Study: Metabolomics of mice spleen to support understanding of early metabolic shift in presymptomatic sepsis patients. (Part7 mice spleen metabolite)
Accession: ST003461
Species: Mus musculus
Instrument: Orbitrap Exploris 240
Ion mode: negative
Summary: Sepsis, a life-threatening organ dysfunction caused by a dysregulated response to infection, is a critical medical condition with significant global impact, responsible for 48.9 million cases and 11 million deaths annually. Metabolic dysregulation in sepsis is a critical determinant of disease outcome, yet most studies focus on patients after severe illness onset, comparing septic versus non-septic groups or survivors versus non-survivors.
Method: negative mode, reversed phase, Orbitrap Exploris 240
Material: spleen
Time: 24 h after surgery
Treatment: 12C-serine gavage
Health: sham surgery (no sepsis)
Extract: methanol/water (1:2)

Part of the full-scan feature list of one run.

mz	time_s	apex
292.000	250	8.9e4
349.868	250	8.6e4
146.931	250	8.1e4
256.948	250	7.3e4
523.032	250	6.4e4
87.925	250	6.3e4
299.007	250	5.3e4
106.944	250	4.7e4
248.010	250	4.1e4
550.876	250	3.7e4
594.886	250	3.5e4
281.971	250	3.5e4
114.918	250	3.4e4
220.991	251	2.0e5
350.070	251	1.9e5
358.104	251	1.7e5
273.015	251	1.5e5
266.978	251	1.3e5
254.952	251	1.2e5
287.987	251	1.0e5
681.971	251	9.3e4
404.109	251	9.1e4
103.920	251	8.6e4
377.089	251	7.3e4
222.988	251	6.5e4
306.080	251	6.1e4
608.122	251	6.0e4
290.929	251	5.8e4
387.943	251	5.7e4
89.941	251	5.6e4
377.151	251	5.5e4
464.063	251	5.5e4
373.076	251	4.7e4
317.021	251	4.6e4
229.025	251	4.5e4
363.107	251	4.2e4
274.022	251	4.1e4
248.023	251	3.9e4
431.954	251	3.9e4
423.095	251	3.6e4
486.043	251	3.6e4
219.983	251	3.6e4
384.097	251	3.2e4
314.114	251	3.2e4
319.036	251	3.1e4
284.026	251	1.7e5
445.188	251	1.5e5
421.948	251	9.5e4
392.945	251	9.1e4
267.986	251	7.7e4
559.181	251	7.6e4
255.960	251	6.0e4
292.926	251	4.2e4
396.076	251	4.1e4
232.028	251	4.1e4
130.087	251	3.8e4
288.995	251	3.8e4
257.957	251	3.7e4
333.976	251	3.6e4
472.097	251	3.5e4
344.005	251	3.4e4
542.080	251	3.4e4
579.879	251	3.3e4
423.948	251	3.3e4
116.929	252	1.9e5
538.876	252	4.3e4
92.920	252	4.0e4
136.863	253	1.0e5
162.893	253	8.1e4
145.941	253	5.7e4
219.081	253	4.7e4
317.998	253	4.6e4
307.969	253	4.4e4
190.888	253	3.6e4
437.943	253	3.3e4
305.870	253	3.3e4
235.076	254	6.3e4
160.893	254	5.8e4
153.900	254	5.3e4
197.890	254	5.2e4
263.866	254	3.9e4
98.907	254	3.6e4
159.869	254	3.3e4
155.874	254	1.9e5
236.930	254	1.2e5
248.904	254	1.1e5
656.715	254	8.2e4
210.885	254	4.5e4
158.893	254	3.6e4
461.795	254	3.2e4
234.928	256	7.7e4
161.894	256	3.7e4
255.936	256	3.4e4
274.973	256	1.1e5
264.945	256	7.1e4
130.051	256	7.0e4
426.892	256	3.4e4
303.913	257	1.0e5
234.956	257	7.8e4
279.954	257	7.0e4
380.886	257	6.2e4
587.353	257	4.8e4
325.959	257	4.3e4
397.889	257	3.8e4
217.083	258	5.8e4
221.842	259	1.2e5
808.419	259	5.4e4
209.834	260	1.4e5
213.873	260	9.3e4
265.890	260	7.6e4
283.856	260	6.9e4
228.846	260	6.6e4
240.872	260	4.8e4
295.882	260	4.4e4
145.881	260	3.5e4
216.870	260	3.3e4
210.879	260	3.2e4
656.715	261	7.6e4
246.965	261	4.5e4
219.845	262	1.9e5
163.847	262	1.7e5
161.850	262	1.5e5
238.875	262	1.4e5
293.885	262	1.2e5
197.808	262	7.3e4
195.811	262	6.8e4
257.819	262	6.5e4
255.822	262	6.4e4
242.887	262	6.0e4
211.918	262	5.9e4
253.965	262	5.4e4
496.790	262	4.8e4
265.851	262	4.4e4
230.843	262	4.1e4
500.785	262	3.2e4
395.241	263	1.0e5
137.036	263	3.1e4
371.006	263	2.1e5
226.083	263	2.0e5
272.089	263	1.8e5
360.977	263	1.6e5
350.948	263	1.5e5
407.009	263	6.2e4
244.130	263	6.1e4
362.012	263	3.6e4
362.042	264	1.8e5
341.984	264	1.4e5
352.013	264	1.4e5
187.109	264	9.0e4
343.981	264	7.8e4
317.044	264	6.3e4
345.214	264	5.5e4
175.942	264	4.7e4
354.010	264	4.6e4
319.045	264	4.2e4
267.099	265	1.9e5
582.280	265	1.1e5
315.968	265	1.1e5
343.995	265	1.1e5
483.928	265	9.2e4
370.994	265	8.3e4
314.960	265	8.0e4
339.838	265	7.6e4
425.922	265	6.7e4
280.999	265	3.9e4
392.977	265	3.8e4
396.919	265	3.6e4
340.908	265	3.3e4
304.931	265	3.2e4
248.054	265	3.2e4
215.104	265	4.7e4
360.965	265	4.7e4
350.937	265	4.4e4
381.189	266	1.1e5
349.988	267	1.1e5
339.959	267	8.4e4
231.098	267	8.3e4
189.858	267	8.1e4
213.088	267	7.0e4
212.882	267	4.4e4
210.885	267	4.2e4
248.887	267	8.4e4
306.008	267	5.2e4
217.083	267	4.5e4
364.003	268	8.6e4
353.975	268	6.5e4
316.036	268	5.0e4
343.946	268	4.9e4
173.093	268	3.8e4
172.830	268	3.7e4
316.163	269	1.3e5
204.897	269	3.5e4
464.263	269	1.9e5
346.056	269	5.6e4
665.064	270	7.3e4
191.020	270	5.7e4
277.086	271	1.6e5
199.899	271	1.1e5
237.934	271	8.0e4
252.916	271	7.8e4
247.962	271	6.2e4
229.902	271	3.9e4
155.910	271	3.6e4
161.850	272	1.8e5
163.847	272	1.6e5
209.834	272	1.5e5
129.867	272	1.4e5
238.875	272	1.3e5
123.902	272	1.3e5
187.874	272	1.2e5
197.808	272	1.2e5
223.902	272	1.1e5
293.885	272	1.1e5
153.913	272	1.1e5
144.923	272	9.4e4
303.914	272	9.3e4
248.904	272	9.2e4
195.811	272	9.0e4
148.879	272	8.7e4
213.873	272	8.7e4
189.871	272	8.0e4
275.919	272	7.5e4
265.890	272	7.5e4
85.947	272	7.2e4
91.912	272	7.1e4
228.846	272	6.7e4
283.856	272	6.4e4
123.878	272	6.1e4
167.928	272	6.1e4
119.908	272	6.0e4
240.872	272	5.9e4
199.805	272	5.8e4
122.894	272	5.7e4
165.844	272	5.6e4
285.853	272	5.4e4
242.887	272	5.4e4
247.094	272	5.2e4
373.209	272	4.8e4
169.907	272	4.2e4
230.843	272	4.2e4
210.879	272	3.9e4
220.909	272	3.7e4
295.882	272	3.7e4
456.221	272	3.4e4
145.881	272	3.3e4
313.959	273	1.5e5
286.928	273	1.3e5
429.247	273	1.0e5
286.141	273	5.0e4
414.283	273	4.2e4
265.019	274	2.1e5
296.956	274	2.0e5
248.925	274	1.9e5
250.922	274	1.4e5
108.020	274	6.3e4
396.881	274	4.0e4
308.125	275	1.1e5
281.114	276	1.8e5
336.060	276	1.7e5
403.904	276	1.6e5
405.901	276	1.3e5
407.052	276	1.2e5
488.917	276	1.2e5
371.921	276	1.1e5
111.020	276	1.1e5
390.933	276	9.4e4
385.989	276	9.0e4
455.973	276	8.2e4
375.961	276	7.6e4
365.932	276	6.6e4
487.910	276	6.2e4
437.967	276	5.2e4
407.898	276	5.1e4
427.938	276	4.3e4
392.931	276	4.0e4
356.000	276	7.5e4
445.943	276	7.2e4
376.057	276	6.2e4
400.962	276	5.8e4
366.029	276	5.0e4
187.109	276	4.5e4
357.997	276	4.1e4
394.946	276	3.2e4
275.089	277	1.3e5
364.003	278	6.0e4
353.974	278	4.7e4
330.061	278	1.2e5
276.102	279	7.5e4
302.136	279	5.2e4
250.911	280	4.6e4
286.888	280	4.4e4
100.953	280	3.2e4
403.068	280	4.9e4
404.205	281	4.7e4
454.959	282	8.1e4
263.071	282	7.5e4
245.060	282	7.3e4
419.990	282	1.1e5
464.988	282	8.5e4
444.930	282	6.6e4
248.887	283	1.1e5
392.092	283	9.6e4
161.046	283	6.6e4
204.897	283	4.9e4
372.225	283	4.5e4
427.060	283	4.5e4
418.231	283	3.3e4
357.997	284	1.8e5
187.109	284	9.8e4
331.060	284	7.4e4
210.885	284	5.3e4
213.124	284	3.7e4
666.231	284	3.3e4
301.131	285	6.3e4
137.036	285	3.2e4
153.900	286	8.8e4
603.338	286	8.0e4
396.189	287	1.2e5
244.130	288	3.9e4
337.044	288	1.5e5
136.863	288	1.4e5
277.086	289	1.0e5
231.099	289	9.9e4
382.173	289	5.3e4
886.465	290	8.5e4
831.422	290	6.7e4
297.827	290	4.3e4
123.878	290	6.4e4
309.109	291	1.3e5
199.899	291	1.1e5
209.834	291	1.0e5
143.884	291	3.9e4
285.853	291	3.8e4
123.902	292	1.3e5
161.850	292	1.3e5
163.847	292	1.2e5
238.875	292	1.2e5
293.885	292	1.2e5
223.902	292	1.1e5
187.873	292	1.1e5
303.913	292	1.0e5
133.907	292	1.0e5
265.890	292	7.7e4
228.846	292	7.3e4
201.889	292	6.6e4
275.919	292	6.3e4
283.856	292	5.3e4
165.844	292	5.1e4
242.887	292	4.6e4
289.934	292	4.1e4
611.718	292	4.0e4
230.843	292	3.8e4
304.152	292	2.0e5
307.856	292	1.8e5
511.793	292	1.3e5
730.365	292	1.3e5
465.787	292	1.0e5
326.830	293	1.5e5
656.715	293	7.4e4
498.785	293	5.6e4
554.720	293	4.5e4
484.789	293	4.5e4
250.884	293	4.1e4
533.775	293	3.4e4
248.904	294	8.6e4
171.879	294	3.7e4
637.343	295	1.1e5
91.912	295	6.8e4
315.204	295	6.8e4
453.786	295	6.8e4
98.907	295	4.0e4
237.933	295	7.1e4
246.965	295	4.6e4
159.869	295	4.4e4
521.774	295	4.3e4
361.961	296	1.4e5
371.990	296	1.4e5
487.234	296	1.2e5
341.060	296	1.0e5
351.932	296	9.4e4
353.929	296	5.5e4
227.067	296	5.4e4
125.899	296	4.7e4
279.905	296	4.4e4
251.104	297	1.9e5
616.299	297	1.7e5
385.997	297	7.7e4
396.026	297	7.3e4
357.251	297	6.3e4
618.296	297	6.1e4
375.969	297	4.6e4
455.262	297	4.0e4
409.257	297	3.6e4
518.249	297	1.4e5
134.988	297	1.0e5
240.855	297	7.1e4
328.827	297	5.8e4
265.877	297	3.2e4
172.868	298	1.7e5
197.890	298	9.2e4
